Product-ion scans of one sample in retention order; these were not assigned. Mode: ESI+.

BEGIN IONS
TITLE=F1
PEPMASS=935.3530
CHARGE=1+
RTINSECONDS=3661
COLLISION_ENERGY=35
271.0438 41
433.0541 8
519.2390 100
669.2938 8
687.4641 8
917.3152 17
END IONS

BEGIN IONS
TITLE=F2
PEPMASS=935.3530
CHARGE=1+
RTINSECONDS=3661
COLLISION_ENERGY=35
271.0493 45
433.1536 7
519.1645 100
520.2094 6
669.3694 6
687.4029 4
917.3233 18
END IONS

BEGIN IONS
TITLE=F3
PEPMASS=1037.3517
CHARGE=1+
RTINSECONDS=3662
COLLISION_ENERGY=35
519.1225 38
597.1857 6
845.1350 7
863.4121 13
881.2437 100
899.3320 8
1018.5156 6
END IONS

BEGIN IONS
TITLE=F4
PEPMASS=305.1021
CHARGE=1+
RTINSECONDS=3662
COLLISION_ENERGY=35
202.9926 100
END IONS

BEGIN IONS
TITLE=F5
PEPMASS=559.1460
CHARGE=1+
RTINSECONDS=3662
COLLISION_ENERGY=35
379.1816 25
391.1151 10
427.2881 10
454.7803 11
484.0054 9
499.4776 14
514.4343 18
515.3765 38
523.3349 10
529.8120 17
540.3415 90
541.3889 100
549.6568 26
550.8101 11
END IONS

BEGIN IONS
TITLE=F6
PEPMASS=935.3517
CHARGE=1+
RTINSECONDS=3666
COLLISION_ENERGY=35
271.0808 42
433.1511 7
519.1691 100
520.2595 6
669.3834 6
917.3127 15
END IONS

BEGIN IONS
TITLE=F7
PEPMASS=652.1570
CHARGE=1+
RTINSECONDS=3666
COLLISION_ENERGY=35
271.1168 100
272.0901 12
433.0444 5
519.1754 61
520.2128 13
565.1317 6
633.3270 4
END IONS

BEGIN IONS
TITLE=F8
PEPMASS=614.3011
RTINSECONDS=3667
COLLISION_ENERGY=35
448.2774 6
449.1602 7
556.2651 100
568.1642 4
570.5060 6
578.2661 8
581.3762 5
582.0448 8
585.6088 4
595.2546 20
596.3323 30
597.2617 25
604.6957 8
605.7112 5
END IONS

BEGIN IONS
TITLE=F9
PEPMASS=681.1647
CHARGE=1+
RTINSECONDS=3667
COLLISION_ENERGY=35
286.1270 10
301.0921 100
505.1326 6
549.1461 41
595.1821 6
662.4854 9
663.2851 6
END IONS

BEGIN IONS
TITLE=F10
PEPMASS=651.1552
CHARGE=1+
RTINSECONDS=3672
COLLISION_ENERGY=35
271.0661 100
433.1413 5
519.1512 60
565.1302 6
END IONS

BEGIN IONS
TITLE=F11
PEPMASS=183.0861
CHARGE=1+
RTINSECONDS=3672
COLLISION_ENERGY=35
129.0572 11
141.9845 10
146.9708 61
164.9778 100
END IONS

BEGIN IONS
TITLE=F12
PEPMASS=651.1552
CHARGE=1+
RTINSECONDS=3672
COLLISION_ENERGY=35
271.1152 100
272.1081 13
433.1162 5
519.1671 63
520.2499 15
565.1425 6
633.2972 4
END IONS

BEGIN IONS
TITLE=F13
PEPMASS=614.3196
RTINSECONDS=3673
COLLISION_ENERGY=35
556.3123 100
596.2114 15
597.3292 25
END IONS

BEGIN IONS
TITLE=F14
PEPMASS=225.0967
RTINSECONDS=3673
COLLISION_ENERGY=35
162.9944 5
179.1021 7
183.0528 8
183.9851 20
189.0747 17
197.0771 6
207.0138 100
208.9975 15
211.2036 4
END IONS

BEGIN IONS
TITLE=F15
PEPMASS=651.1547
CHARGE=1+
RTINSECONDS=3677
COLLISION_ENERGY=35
271.0759 100
433.1147 4
519.1540 57
565.1055 5
END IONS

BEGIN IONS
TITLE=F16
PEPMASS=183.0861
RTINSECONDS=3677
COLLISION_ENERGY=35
69.0259 4
99.0586 4
128.9844 11
141.8837 9
147.0389 60
164.9964 100
END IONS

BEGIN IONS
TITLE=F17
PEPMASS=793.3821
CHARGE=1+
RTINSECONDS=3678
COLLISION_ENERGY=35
253.2670 25
307.0980 79
323.3579 19
349.3470 48
359.2324 17
361.3841 19
403.4311 19
415.4346 82
433.2991 77
451.3943 100
469.3571 40
613.4932 36
662.4554 23
775.5523 46
END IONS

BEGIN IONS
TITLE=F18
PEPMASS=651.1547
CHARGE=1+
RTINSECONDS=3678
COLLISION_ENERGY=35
271.1096 100
272.1672 13
433.0919 5
519.1542 61
520.2426 15
565.1704 6
END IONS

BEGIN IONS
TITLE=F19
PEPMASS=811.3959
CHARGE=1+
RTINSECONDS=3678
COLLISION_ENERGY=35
447.7978 16
513.3228 24
581.2214 15
637.6575 38
650.6472 17
657.4327 17
677.1716 20
688.4762 22
729.9539 15
749.2320 24
775.1548 24
779.5273 17
792.3787 33
793.1922 100
END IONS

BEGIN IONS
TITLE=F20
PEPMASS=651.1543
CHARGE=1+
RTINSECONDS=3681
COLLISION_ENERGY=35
271.0532 100
433.0654 4
519.1543 60
565.1751 5
END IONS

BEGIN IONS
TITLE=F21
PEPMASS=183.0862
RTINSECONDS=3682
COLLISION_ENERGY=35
129.0997 10
141.8780 10
146.9612 62
164.9807 100
END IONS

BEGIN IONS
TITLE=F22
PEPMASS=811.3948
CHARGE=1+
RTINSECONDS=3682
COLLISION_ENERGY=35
321.3224 23
496.1920 24
589.0243 20
627.3371 25
654.3860 18
667.9858 19
672.6441 17
697.4953 18
736.3858 17
765.3174 27
767.2588 25
778.9101 22
793.1696 100
802.2310 24
END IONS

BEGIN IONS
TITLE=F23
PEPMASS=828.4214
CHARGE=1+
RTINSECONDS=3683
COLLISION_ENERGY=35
526.1866 31
615.4775 74
616.3777 42
617.6306 28
665.5349 28
666.6443 38
678.2924 26
696.1537 21
735.5870 29
790.5768 56
793.4593 38
809.8016 100
810.4803 73
819.1262 28
END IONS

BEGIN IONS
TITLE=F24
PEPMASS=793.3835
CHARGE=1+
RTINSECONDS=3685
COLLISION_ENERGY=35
287.1970 15
307.2975 52
325.2067 20
341.2374 17
349.2195 31
359.3431 29
391.2450 16
415.2816 69
433.3229 68
451.3930 100
469.3652 47
613.3627 27
631.2000 23
775.1282 25
END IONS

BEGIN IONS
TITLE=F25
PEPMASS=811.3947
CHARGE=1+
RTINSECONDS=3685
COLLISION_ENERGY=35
271.1956 86
310.9517 47
477.4753 43
484.4017 60
611.1728 50
614.8607 47
631.2682 53
650.5029 100
677.5143 80
699.4017 83
729.9563 67
735.9116 43
779.5300 87
793.4695 95
END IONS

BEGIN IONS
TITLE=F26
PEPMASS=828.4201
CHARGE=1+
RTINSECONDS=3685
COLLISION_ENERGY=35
299.3231 34
536.2472 32
606.2324 30
615.2789 100
616.3425 52
681.5632 31
695.6614 26
732.4681 42
755.5349 26
784.1370 26
791.6324 70
793.5937 27
809.4918 57
810.3539 93
END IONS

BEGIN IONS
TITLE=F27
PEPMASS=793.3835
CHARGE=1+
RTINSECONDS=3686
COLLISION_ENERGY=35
307.0351 51
335.2852 35
349.1730 47
392.3263 44
416.3993 100
433.4362 56
434.4089 79
451.2506 63
452.1942 86
469.3067 46
614.1857 43
631.7032 33
761.4752 49
776.5953 32
END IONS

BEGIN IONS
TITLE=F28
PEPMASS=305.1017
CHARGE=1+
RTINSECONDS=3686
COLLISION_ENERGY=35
202.9756 100
END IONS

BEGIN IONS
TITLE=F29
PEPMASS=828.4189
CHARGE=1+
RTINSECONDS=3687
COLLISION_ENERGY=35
287.0870 49
432.2894 33
535.2779 22
536.4183 28
550.1873 24
615.3732 61
616.5717 98
665.6736 35
666.4237 23
712.4167 34
747.4619 26
784.2197 34
809.5331 39
810.5414 100
END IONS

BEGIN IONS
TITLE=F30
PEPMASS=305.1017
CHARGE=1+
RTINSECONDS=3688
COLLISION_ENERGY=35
202.9931 100
END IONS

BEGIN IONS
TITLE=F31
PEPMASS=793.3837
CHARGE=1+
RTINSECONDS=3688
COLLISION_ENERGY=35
308.1535 26
349.3537 30
366.2480 26
391.2498 44
415.3915 35
416.3901 68
434.3279 39
451.4913 62
452.2877 57
469.1718 95
614.2960 34
762.2479 26
775.3705 24
776.2574 100
END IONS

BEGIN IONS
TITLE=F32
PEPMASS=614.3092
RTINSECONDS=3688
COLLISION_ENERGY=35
267.1013 8
452.5295 5
470.4383 5
502.5541 6
556.2431 40
569.3996 14
570.4594 4
577.4557 5
578.4065 15
581.4648 6
595.5289 51
596.3322 100
597.2554 20
END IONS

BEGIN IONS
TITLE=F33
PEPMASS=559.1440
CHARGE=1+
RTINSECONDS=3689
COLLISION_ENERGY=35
343.3266 17
374.0781 15
393.0186 27
420.3785 13
458.2653 17
477.5222 13
498.7776 34
515.2686 25
522.5812 13
528.2569 26
540.3057 45
541.2887 100
543.3620 20
550.0294 24
END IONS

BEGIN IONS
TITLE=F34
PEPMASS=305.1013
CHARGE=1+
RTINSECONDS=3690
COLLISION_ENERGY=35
203.0190 100
END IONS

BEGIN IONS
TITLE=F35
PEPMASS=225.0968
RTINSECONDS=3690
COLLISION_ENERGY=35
163.0077 4
165.0747 5
179.0841 9
182.9102 9
183.8884 18
189.0370 16
197.1155 7
207.0424 100
209.0836 15
END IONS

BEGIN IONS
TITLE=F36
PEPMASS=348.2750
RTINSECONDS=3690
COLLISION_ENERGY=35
154.9791 24
172.8776 100
213.0616 11
288.1855 4
295.1995 43
312.2229 7
313.0356 32
330.0696 19
END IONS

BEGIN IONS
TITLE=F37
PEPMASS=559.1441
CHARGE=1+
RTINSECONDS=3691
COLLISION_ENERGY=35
171.1157 20
267.1716 20
401.4538 19
426.4666 21
483.4054 19
497.2697 31
498.5144 25
506.7235 20
515.4270 44
517.9515 21
523.2260 32
527.1116 28
540.5519 97
541.4161 100
END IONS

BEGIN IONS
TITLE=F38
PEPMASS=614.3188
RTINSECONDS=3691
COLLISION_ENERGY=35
300.9576 8
432.1971 6
556.3909 26
567.7046 4
569.4943 16
570.3294 9
578.3073 18
585.5062 4
589.0466 4
595.3463 18
596.2794 100
597.3227 6
END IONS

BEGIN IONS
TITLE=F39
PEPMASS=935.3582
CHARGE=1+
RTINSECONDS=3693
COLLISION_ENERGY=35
271.1738 52
433.0628 8
519.2208 100
669.4463 7
687.4064 12
916.4702 6
917.4157 13
END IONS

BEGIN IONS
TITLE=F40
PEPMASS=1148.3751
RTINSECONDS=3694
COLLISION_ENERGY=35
726.1724 24
770.6709 28
838.6846 18
856.3127 24
862.3798 17
869.6481 14
876.5339 100
909.2664 19
912.2189 24
926.1163 33
952.5420 22
961.5758 17
1089.6675 18
1130.5466 16
END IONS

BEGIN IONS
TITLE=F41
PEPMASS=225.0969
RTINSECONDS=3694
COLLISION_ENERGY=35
162.9689 5
169.0597 4
179.0376 6
182.9858 8
183.9335 24
189.0543 16
197.0574 12
207.0346 100
209.1171 11
END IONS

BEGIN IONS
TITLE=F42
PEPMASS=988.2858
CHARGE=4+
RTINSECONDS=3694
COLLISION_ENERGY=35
860.1582 19
904.9268 71
909.1592 50
970.4144 21
1067.1987 53
1067.8164 79
1116.9993 71
1117.8130 24
1173.6541 40
1201.7213 51
1202.4486 100
1238.5908 27
1356.3223 17
1357.2156 58
END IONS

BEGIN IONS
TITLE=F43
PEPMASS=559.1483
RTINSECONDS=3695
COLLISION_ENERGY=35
369.3846 14
373.3849 8
395.0501 17
412.3364 12
463.3764 9
471.1372 12
499.0599 10
505.2465 9
515.1987 23
531.6252 12
540.3790 51
541.2816 100
542.4941 12
549.8055 30
END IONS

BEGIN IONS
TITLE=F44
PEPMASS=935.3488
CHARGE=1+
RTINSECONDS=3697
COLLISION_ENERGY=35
271.1081 43
433.0916 7
519.1949 100
687.5241 6
916.5350 5
917.3160 14
END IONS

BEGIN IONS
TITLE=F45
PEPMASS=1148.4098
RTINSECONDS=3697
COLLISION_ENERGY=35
726.1218 18
761.5045 30
763.6083 15
770.6649 57
827.0150 20
832.1361 15
854.8176 16
867.0488 16
869.7509 31
876.7745 49
904.9591 73
925.7529 34
961.6254 100
1130.3527 16
END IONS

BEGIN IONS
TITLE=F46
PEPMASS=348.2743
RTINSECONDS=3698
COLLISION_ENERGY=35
155.0648 36
172.8795 100
212.9775 8
287.8760 7
295.1517 44
312.1367 10
313.1450 29
330.2527 23
331.2057 12
END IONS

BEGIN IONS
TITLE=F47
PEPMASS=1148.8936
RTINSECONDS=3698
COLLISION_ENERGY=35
686.6227 17
770.7178 28
818.4343 13
826.9789 28
827.8278 13
848.7581 14
862.9038 22
876.8285 71
905.1567 14
912.6936 16
926.2009 51
926.9858 13
961.7710 100
962.6129 22
END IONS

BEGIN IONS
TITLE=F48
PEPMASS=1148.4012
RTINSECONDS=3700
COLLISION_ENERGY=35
622.5620 18
705.1018 16
713.9825 17
770.3323 30
876.6835 24
897.4608 25
904.9460 52
916.5339 32
925.9253 54
952.7531 31
961.5865 100
985.1049 16
1009.4614 17
1130.6082 16
END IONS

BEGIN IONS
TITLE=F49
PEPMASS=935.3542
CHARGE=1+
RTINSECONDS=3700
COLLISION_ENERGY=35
271.1126 52
433.2457 7
519.1236 100
669.3970 10
687.5374 9
917.1564 25
END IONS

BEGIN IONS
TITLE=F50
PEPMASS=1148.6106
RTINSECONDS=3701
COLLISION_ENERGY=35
622.6183 16
705.6776 12
761.9637 12
770.4612 51
826.9355 37
876.6774 100
905.2249 33
912.0175 17
912.6995 14
925.9176 63
926.7167 12
952.4116 14
961.5652 90
985.1851 13
END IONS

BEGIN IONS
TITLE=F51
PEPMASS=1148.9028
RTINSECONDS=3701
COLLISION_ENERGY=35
761.6224 19
770.7539 30
818.5358 16
827.2073 27
857.0925 12
868.1317 16
869.8037 14
876.6899 72
877.4363 22
912.5031 12
926.2134 83
927.1227 13
961.7013 100
962.6089 12
END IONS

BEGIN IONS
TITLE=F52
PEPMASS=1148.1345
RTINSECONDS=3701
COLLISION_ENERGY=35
433.1217 90
525.4665 65
616.8890 78
783.5172 100
787.5288 100
872.0076 55
926.4723 66
955.6675 58
989.7980 63
1039.6292 81
1102.8872 100
1111.3191 83
1128.8660 90
1129.5168 96
END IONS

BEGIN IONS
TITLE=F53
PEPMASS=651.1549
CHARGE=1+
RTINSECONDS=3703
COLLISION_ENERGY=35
271.0719 100
433.1686 5
519.1616 58
565.2347 5
END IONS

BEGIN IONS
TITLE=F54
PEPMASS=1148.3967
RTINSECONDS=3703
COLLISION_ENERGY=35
696.4839 17
705.0129 12
713.9032 23
770.4471 27
818.0837 14
862.5206 23
867.6429 14
876.4362 100
912.0470 23
926.0139 65
961.5114 25
985.5587 12
1112.1521 18
1129.5701 14
END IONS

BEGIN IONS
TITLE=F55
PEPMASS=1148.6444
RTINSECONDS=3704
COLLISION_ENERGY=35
686.6224 17
713.9670 13
753.3353 13
762.2145 22
770.6032 46
791.5149 14
826.9521 46
876.1825 16
876.7913 85
912.0594 22
917.1416 17
926.1069 85
961.5872 100
1129.6833 14
END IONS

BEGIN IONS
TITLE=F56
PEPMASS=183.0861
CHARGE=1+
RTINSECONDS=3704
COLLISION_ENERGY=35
129.0336 10
141.8459 10
146.9819 61
164.9818 100
END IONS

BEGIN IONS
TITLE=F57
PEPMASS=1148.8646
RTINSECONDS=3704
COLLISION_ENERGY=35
686.4723 13
714.1837 18
761.7429 18
770.7729 42
827.1759 36
876.5232 81
877.1870 39
905.3126 20
912.2124 35
917.5190 14
926.3757 85
927.2538 13
961.4940 100
962.2699 45
END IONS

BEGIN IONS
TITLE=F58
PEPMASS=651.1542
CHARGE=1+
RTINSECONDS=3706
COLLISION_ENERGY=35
271.0843 100
433.1007 6
475.2337 4
519.1453 64
565.1231 7
END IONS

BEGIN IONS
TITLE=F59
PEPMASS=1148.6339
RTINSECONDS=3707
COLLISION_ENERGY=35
686.7426 11
749.6961 10
761.8118 17
770.4658 33
813.0869 12
827.0988 49
854.4852 12
862.6078 11
867.7759 16
876.7266 58
926.1144 59
952.6854 11
961.5461 100
962.2405 17
END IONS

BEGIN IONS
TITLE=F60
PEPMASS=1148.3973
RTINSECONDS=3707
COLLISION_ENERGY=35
584.3259 12
747.4797 14
827.0676 33
848.5687 17
862.4213 13
870.5637 19
876.5906 100
917.6703 15
926.0040 80
952.5927 12
961.6254 74
962.5308 13
1045.5430 25
1073.6113 21
END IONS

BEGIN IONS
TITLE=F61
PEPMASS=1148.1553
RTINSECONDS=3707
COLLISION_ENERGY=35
395.9531 35
612.5699 37
767.2234 50
838.6573 69
853.0411 31
943.5238 26
968.7646 49
985.6428 96
991.6101 28
1000.7961 39
1059.3071 59
1062.6267 31
1087.9310 31
1129.2433 100
END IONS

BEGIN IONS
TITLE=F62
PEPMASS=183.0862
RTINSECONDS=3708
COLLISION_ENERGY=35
68.9766 5
128.9332 11
141.9152 10
146.9978 62
165.0006 100
END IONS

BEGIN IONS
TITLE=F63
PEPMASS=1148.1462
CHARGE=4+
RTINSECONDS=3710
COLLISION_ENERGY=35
677.4724 8
784.4330 10
796.6998 15
818.2762 8
876.6852 17
906.2406 8
926.0135 22
961.5116 31
1334.2780 100
1369.9705 63
1419.3492 21
1469.1000 23
1525.3413 10
1609.4694 8
END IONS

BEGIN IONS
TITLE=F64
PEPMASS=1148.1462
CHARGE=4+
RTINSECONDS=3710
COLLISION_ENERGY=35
770.5358 7
876.6199 30
911.9774 7
926.0735 21
961.7069 29
962.6570 6
1334.5856 100
1335.5376 10
1369.8207 22
1370.5121 15
1419.5623 37
1420.4736 9
1469.3083 18
1526.1752 6
END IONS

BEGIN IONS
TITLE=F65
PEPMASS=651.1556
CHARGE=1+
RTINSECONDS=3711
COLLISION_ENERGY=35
271.0934 100
433.2306 4
519.2158 63
565.1529 6
END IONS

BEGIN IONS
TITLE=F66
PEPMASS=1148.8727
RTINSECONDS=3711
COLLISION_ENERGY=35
622.6506 9
705.4556 9
770.7255 28
820.2650 15
826.9915 27
827.6215 14
867.7985 12
876.7115 64
905.1625 10
912.1189 11
926.0239 34
926.6417 20
961.2369 10
961.8595 100
END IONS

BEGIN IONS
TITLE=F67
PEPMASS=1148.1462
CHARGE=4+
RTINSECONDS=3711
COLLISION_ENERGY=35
338.2123 60
641.3230 43
759.4921 36
837.9104 66
863.5159 43
904.7369 59
911.3038 66
923.5040 39
952.3247 45
971.6289 47
1013.7031 61
1111.8318 82
1115.9158 81
1646.2069 100
END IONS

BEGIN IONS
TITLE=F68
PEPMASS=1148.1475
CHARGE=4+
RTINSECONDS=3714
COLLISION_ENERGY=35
351.3066 44
715.5200 42
759.4919 50
799.8235 40
897.6309 36
981.7130 44
1013.3633 52
1017.9476 100
1063.6736 34
1072.2490 33
1111.7559 53
1129.7800 92
1130.8038 35
1325.5197 52
END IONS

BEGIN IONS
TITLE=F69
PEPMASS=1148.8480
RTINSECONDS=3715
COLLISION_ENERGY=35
714.1445 8
770.4304 12
771.1627 14
812.2797 8
820.2284 13
826.9564 21
827.7263 22
867.7870 9
876.6693 60
905.4570 14
912.1652 14
925.9889 39
926.6801 15
961.8009 100
END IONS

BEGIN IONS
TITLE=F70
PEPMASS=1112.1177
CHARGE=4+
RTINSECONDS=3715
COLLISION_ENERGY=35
582.8257 8
705.0302 9
859.5402 6
903.4962 6
942.6644 14
1012.8724 13
1039.9955 8
1049.2258 9
1050.5032 8
1093.5381 7
1363.8694 20
1409.0323 8
1518.4186 100
1519.3243 6
END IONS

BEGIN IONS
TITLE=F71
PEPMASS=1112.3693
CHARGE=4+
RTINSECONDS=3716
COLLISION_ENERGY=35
592.1143 13
639.4794 7
648.5384 20
704.9460 26
705.8239 6
859.4929 7
1013.1580 34
1050.5254 9
1295.7266 6
1364.0769 38
1408.7733 19
1518.4048 92
1519.1403 100
1575.1066 10
END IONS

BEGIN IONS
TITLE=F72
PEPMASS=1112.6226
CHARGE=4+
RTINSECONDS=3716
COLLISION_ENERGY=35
639.7218 4
648.6310 10
704.9008 22
705.5151 6
1013.0608 22
1364.0690 14
1408.8322 7
1409.8510 4
1518.9379 100
1519.8719 11
1575.3529 7
END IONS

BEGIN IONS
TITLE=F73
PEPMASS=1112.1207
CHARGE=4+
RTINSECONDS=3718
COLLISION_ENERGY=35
697.7407 11
781.2678 12
783.1918 11
809.9454 20
852.6820 16
859.9771 16
936.5389 11
983.4283 22
1027.8855 11
1294.8458 12
1363.9421 17
1518.5388 100
1550.7098 15
1575.5975 16
END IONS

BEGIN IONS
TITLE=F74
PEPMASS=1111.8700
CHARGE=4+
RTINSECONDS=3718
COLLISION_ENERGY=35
467.0924 14
561.1885 18
692.4317 12
852.4506 22
964.6288 20
977.5314 24
982.5725 45
1042.8140 14
1067.3838 36
1093.7490 67
1097.1334 100
1130.5020 64
1302.9734 31
1808.3347 52
END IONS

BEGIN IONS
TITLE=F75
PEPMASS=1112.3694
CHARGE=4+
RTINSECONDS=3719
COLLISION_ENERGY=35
535.0489 6
639.5882 4
648.3416 15
696.0925 6
704.8284 17
1012.8362 11
1013.4824 8
1363.9968 9
1365.1906 6
1408.7991 13
1518.6600 100
1519.6382 22
1575.0424 5
1575.6891 10
END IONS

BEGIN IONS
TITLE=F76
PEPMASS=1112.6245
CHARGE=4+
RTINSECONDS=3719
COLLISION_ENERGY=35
648.5403 12
696.2136 6
704.9510 26
705.9358 9
859.6830 8
1013.0143 25
1050.9202 7
1364.2886 18
1408.7460 8
1409.9397 7
1518.3778 27
1519.1495 100
1519.9630 20
1575.6980 12
END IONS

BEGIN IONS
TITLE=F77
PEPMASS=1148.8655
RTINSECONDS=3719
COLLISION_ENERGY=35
686.3735 12
698.3376 11
714.5511 12
770.6943 44
812.9902 10
818.3035 13
827.2306 45
867.6277 11
876.6917 76
905.1921 18
926.0601 44
926.8104 21
961.5973 100
962.4570 31
END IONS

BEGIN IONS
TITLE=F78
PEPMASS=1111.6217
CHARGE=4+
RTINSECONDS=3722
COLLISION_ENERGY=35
503.5085 13
522.4672 13
591.8719 13
737.2983 15
977.1217 14
1039.6466 17
1050.6230 14
1067.2854 25
1082.9677 22
1093.6636 42
1210.5212 27
1456.7218 26
1518.3649 100
1519.3737 30
END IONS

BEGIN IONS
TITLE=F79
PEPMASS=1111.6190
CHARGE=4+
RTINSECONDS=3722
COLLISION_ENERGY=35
592.0112 9
639.8797 7
648.3539 11
649.0432 11
705.0327 56
1012.9012 32
1013.6106 11
1094.8766 7
1364.0369 27
1364.7886 8
1408.9122 14
1518.5469 72
1519.3644 100
1575.6088 13
END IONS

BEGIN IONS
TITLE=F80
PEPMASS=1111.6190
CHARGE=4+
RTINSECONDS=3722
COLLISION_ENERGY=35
565.4133 33
698.4973 20
708.4335 21
891.1342 73
929.3362 53
978.1510 35
997.0833 29
1029.5662 16
1092.9355 100
1093.8467 25
1095.6155 28
1225.6016 26
1518.6443 39
1533.8041 22
END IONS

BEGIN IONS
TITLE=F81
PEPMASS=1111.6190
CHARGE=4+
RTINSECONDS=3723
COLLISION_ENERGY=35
648.6835 15
704.9003 20
705.6191 11
1013.0121 18
1364.6176 16
1408.8884 6
1409.8202 6
1518.8021 100
1519.6423 60
END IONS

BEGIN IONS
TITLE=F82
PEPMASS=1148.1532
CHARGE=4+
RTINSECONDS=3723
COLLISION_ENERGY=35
827.0885 18
876.4397 17
877.0616 20
926.1731 29
961.5206 25
962.1238 19
1334.6769 100
1335.5466 44
1370.4305 36
1419.7279 35
1420.3795 29
1421.0348 14
1469.8871 27
1525.7809 13
END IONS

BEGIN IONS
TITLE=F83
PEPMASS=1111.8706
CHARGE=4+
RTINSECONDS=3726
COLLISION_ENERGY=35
779.2385 30
871.0210 100
879.2745 62
912.4741 61
915.3020 78
959.1929 44
981.1523 50
1039.5210 78
1067.9032 35
1081.3567 40
1097.1423 33
1113.8433 48
1364.6530 73
1365.4742 41
END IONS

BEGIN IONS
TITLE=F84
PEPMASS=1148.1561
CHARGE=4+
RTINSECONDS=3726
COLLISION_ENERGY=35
770.5380 12
827.1550 16
876.4767 20
877.1962 18
912.1826 16
925.9812 20
961.8837 53
1334.3477 25
1335.2112 100
1370.1346 36
1370.8478 23
1420.1337 52
1469.2886 21
1525.9015 11
END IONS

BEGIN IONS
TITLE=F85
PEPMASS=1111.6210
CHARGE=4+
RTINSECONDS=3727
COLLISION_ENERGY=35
588.4271 15
815.8857 29
827.6155 36
1044.3386 65
1048.9717 12
1074.3188 17
1077.6023 68
1093.2695 68
1094.2375 100
1131.8086 16
END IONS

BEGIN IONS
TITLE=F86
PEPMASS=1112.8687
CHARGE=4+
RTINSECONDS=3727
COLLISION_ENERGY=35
648.3373 17
649.1686 13
696.1703 9
705.2181 37
706.1321 12
859.7450 7
1013.4331 31
1051.0195 8
1364.7297 19
1408.8792 11
1409.7766 8
1518.8673 87
1519.4747 100
1520.1351 67
END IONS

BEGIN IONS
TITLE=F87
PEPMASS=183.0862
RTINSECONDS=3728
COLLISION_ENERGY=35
128.9479 12
141.8667 10
146.9760 62
164.9947 100
END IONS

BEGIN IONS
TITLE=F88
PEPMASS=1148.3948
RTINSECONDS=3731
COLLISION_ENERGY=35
792.5824 40
820.0665 31
826.9059 52
876.5917 34
890.2446 41
912.0555 58
920.7971 37
926.3295 100
994.3407 30
1065.4214 49
1084.5276 37
1117.7252 35
1121.8864 38
1130.9050 37
END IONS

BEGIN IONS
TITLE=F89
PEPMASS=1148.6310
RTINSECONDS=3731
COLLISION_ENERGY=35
635.2676 20
714.1011 23
770.4259 38
820.7065 24
827.1890 79
876.8734 100
904.9885 27
926.4160 82
953.0302 32
953.7878 16
961.4708 99
962.3916 71
995.3682 17
1129.6302 21
END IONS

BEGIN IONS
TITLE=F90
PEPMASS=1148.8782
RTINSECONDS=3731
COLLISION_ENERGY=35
761.7164 19
770.4646 32
771.0908 23
806.6852 17
820.1688 22
827.3351 61
868.2715 17
876.5259 56
877.1884 63
912.4912 21
926.2295 100
927.1008 36
961.5624 89
962.3505 85
END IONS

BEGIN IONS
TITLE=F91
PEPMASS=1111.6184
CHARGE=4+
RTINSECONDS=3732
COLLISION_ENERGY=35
468.7522 14
800.2634 23
918.1644 81
948.8007 14
964.8018 21
978.9871 21
1044.8867 99
1082.7832 34
1093.0964 67
1093.8396 28
1291.8190 100
1816.4265 25
END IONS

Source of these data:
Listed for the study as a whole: Petroselinum crispum, blank sample
MS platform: LTQ-FT (Thermo Fisher Scientific)
Run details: cultivar: Paramount; organism: Petroselinum crispum; treatment: cultivation shelf grown
Dataset: LC-MS analysis of parsley
Accession: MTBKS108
